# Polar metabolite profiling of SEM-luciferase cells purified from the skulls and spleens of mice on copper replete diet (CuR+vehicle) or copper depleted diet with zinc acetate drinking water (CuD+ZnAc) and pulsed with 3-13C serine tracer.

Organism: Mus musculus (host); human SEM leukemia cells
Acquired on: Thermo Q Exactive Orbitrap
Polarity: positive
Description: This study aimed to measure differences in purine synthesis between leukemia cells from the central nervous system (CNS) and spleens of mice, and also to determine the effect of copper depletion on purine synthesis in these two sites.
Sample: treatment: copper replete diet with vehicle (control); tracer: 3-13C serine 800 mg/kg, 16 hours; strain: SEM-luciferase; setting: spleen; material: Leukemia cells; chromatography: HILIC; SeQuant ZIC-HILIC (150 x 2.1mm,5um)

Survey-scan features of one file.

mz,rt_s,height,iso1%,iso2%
130.010,519,6.1e5,-,-
480.073,520,1.5e6,-,-
150.066,520,1.5e6,-,-
646.073,520,1.3e6,-,-
536.058,520,1.1e6,-,-
484.072,520,1.1e6,-,-
629.093,520,1.0e6,66,-
623.114,520,9.1e5,-,-
844.118,520,7.3e5,-,-
609.138,520,5.9e5,-,-
91.714,520,5.4e5,-,-
533.047,520,5.1e5,-,-
337.035,522,1.6e6,-,-
520.082,522,1.3e6,-,-
828.139,522,9.0e5,-,-
846.161,522,6.3e5,-,-
830.181,522,6.2e5,-,-
681.165,523,1.4e6,-,-
104.103,523,1.4e6,-,-
729.133,523,9.2e5,-,-
389.102,523,9.1e5,-,-
476.134,523,4.6e5,-,-
184.046,523,4.4e5,-,-
384.096,523,4.2e5,-,-
115.122,523,3.4e5,-,-
222.026,524,7.9e5,-,-
552.070,524,5.0e5,-,-
697.143,524,4.8e5,-,-
71.073,524,3.2e5,-,-
713.155,525,1.5e6,50,-
168.157,525,6.4e5,-,-
260.107,525,4.3e5,-,-
214.089,525,4.2e5,-,-
85.047,526,1.3e6,-,-
86.096,526,8.6e5,-,-
110.057,526,6.2e5,-,-
199.055,526,5.7e5,-,-
210.078,526,4.5e5,-,-
538.100,527,1.0e6,-,-
517.122,527,7.3e5,-,-
395.139,527,6.2e5,-,-
109.076,527,5.6e5,-,-
339.092,527,3.9e5,-,-
242.122,528,1.6e6,-,-
184.059,528,1.5e6,-,-
412.090,528,1.4e6,-,-
162.112,528,7.5e5,-,-
254.013,528,6.9e5,-,-
441.150,528,4.2e5,-,-
464.053,530,1.0e6,-,-
453.075,530,7.2e5,-,-
903.163,530,7.0e5,-,-
819.098,531,1.2e6,53,-
139.054,531,9.7e5,-,-
935.153,531,7.6e5,-,-
391.139,531,7.3e5,-,-
490.133,531,4.6e5,-,-
845.111,531,4.2e5,-,-
70.065,532,8.2e5,-,-
742.074,532,8.2e5,-,-
133.097,532,7.4e5,-,-
448.079,532,5.3e5,-,-
174.075,532,5.0e5,-,-
98.060,532,4.6e5,-,-
359.152,532,4.3e5,-,-
584.111,532,4.3e5,-,-
485.100,532,3.9e5,-,-
164.091,532,3.9e5,-,-
259.052,532,3.7e5,-,-
158.095,532,3.0e5,-,-
120.101,532,2.8e5,-,-
114.054,533,1.6e6,-,-
710.083,533,1.6e6,38,-
345.089,533,1.4e6,-,-
200.102,533,8.3e5,-,-
246.150,533,7.7e5,-,-
184.056,533,7.7e5,-,-
76.458,533,7.4e5,-,-
272.164,533,6.1e5,-,-
180.086,533,6.1e5,-,-
76.457,533,6.0e5,-,-
271.096,533,5.9e5,-,-
234.151,533,5.3e5,-,-
871.171,533,5.3e5,-,-
274.061,533,4.9e5,-,-
220.078,533,4.7e5,-,-
493.032,533,4.6e5,-,-
158.092,533,4.6e5,-,-
449.091,533,4.0e5,-,-
517.086,533,3.9e5,-,-
127.025,533,3.4e5,-,-
80.013,533,3.3e5,-,-
200.164,533,2.9e5,-,-
157.060,534,1.3e6,-,-
70.065,534,1.2e6,-,-
299.089,534,1.2e6,-,-
139.055,534,1.2e6,-,-
141.065,534,9.1e5,-,-
835.075,534,5.7e5,-,-
322.988,534,5.2e5,-,-
576.376,534,5.2e5,-,-
821.098,534,4.9e5,-,-
130.097,534,4.5e5,-,-
438.353,534,4.1e5,-,-
211.069,534,4.0e5,-,-
89.107,534,2.9e5,-,-
80.012,534,2.8e5,-,-
177.099,535,1.6e6,-,-
488.328,535,5.9e5,-,-
532.350,535,5.1e5,-,-
111.055,535,4.8e5,-,-
335.050,535,3.8e5,-,-
142.049,535,3.3e5,-,-
160.073,536,1.1e6,-,-
176.109,536,8.2e5,-,-
479.017,536,7.2e5,-,-
505.339,536,4.5e5,-,-
132.101,536,4.0e5,-,-
91.713,536,3.9e5,-,-
324.031,536,3.8e5,-,-
117.073,536,3.2e5,-,-
184.048,536,2.8e5,-,-
542.991,538,1.2e6,-,-
363.170,538,5.8e5,-,-
850.043,538,5.4e5,-,-
504.733,538,4.9e5,-,-
812.095,538,4.5e5,-,-
124.058,538,4.4e5,-,-
148.109,538,2.8e5,-,-
300.092,538,2.7e5,-,-
806.094,539,9.2e5,35,-
563.089,539,6.6e5,-,-
420.309,539,4.2e5,-,-
214.069,539,3.5e5,-,-
115.050,539,2.6e5,-,-
376.007,540,1.4e6,-,-
229.195,540,6.8e5,-,-
340.972,540,6.0e5,-,-
437.067,540,5.9e5,-,-
488.016,540,5.0e5,-,-
400.232,540,3.8e5,-,-
177.032,540,3.4e5,-,-
716.124,540,3.2e5,-,-
517.990,540,2.8e5,-,-
80.973,540,2.3e5,-,-
269.092,541,1.1e6,-,-
309.117,541,7.2e5,-,-
126.266,541,6.6e5,-,-
218.147,541,5.0e5,-,-
577.379,541,2.5e5,-,-
472.101,541,2.5e5,-,-
119.085,541,2.1e5,-,-
313.131,541,1.9e5,-,-
863.040,542,1.2e6,54,-
302.051,542,5.8e5,-,-
454.093,542,5.3e5,-,-
620.403,542,5.3e5,-,-
444.306,542,4.3e5,-,-
613.125,542,3.0e5,-,-
510.034,543,8.2e5,-,-
378.049,543,7.1e5,-,-
244.159,543,6.4e5,-,-
320.060,543,5.1e5,-,-
310.101,543,5.0e5,-,-
504.031,543,5.0e5,-,-
298.024,543,3.8e5,-,-
699.031,543,3.7e5,-,-
394.330,543,3.5e5,-,-
336.312,543,3.3e5,-,-
248.154,543,2.6e5,-,-
677.049,544,1.1e6,31,-
538.044,544,7.3e5,-,-
168.157,544,5.9e5,-,-
560.044,544,5.8e5,-,-
502.035,544,4.8e5,-,-
482.168,544,4.7e5,-,-
331.039,544,3.3e5,-,-
321.079,544,2.5e5,-,-
205.189,544,2.4e5,-,-
530.987,546,1.2e6,-,-
376.974,546,8.1e5,-,-
392.965,546,7.8e5,-,-
155.010,546,5.8e5,-,-
540.040,546,4.8e5,-,-
214.046,546,4.6e5,-,-
321.040,546,3.0e5,-,-
403.966,546,3.0e5,-,-
784.552,546,2.9e5,-,-
216.982,546,2.6e5,-,-
548.972,546,2.3e5,-,-
419.059,547,1.3e6,30,-
390.968,547,8.3e5,-,-
190.047,547,6.2e5,-,-
854.049,547,4.7e5,-,-
438.353,547,4.5e5,-,-
542.039,547,4.4e5,-,-
250.992,547,3.6e5,-,-
164.073,547,3.5e5,-,-
699.004,547,3.3e5,-,-
354.320,547,3.2e5,-,-
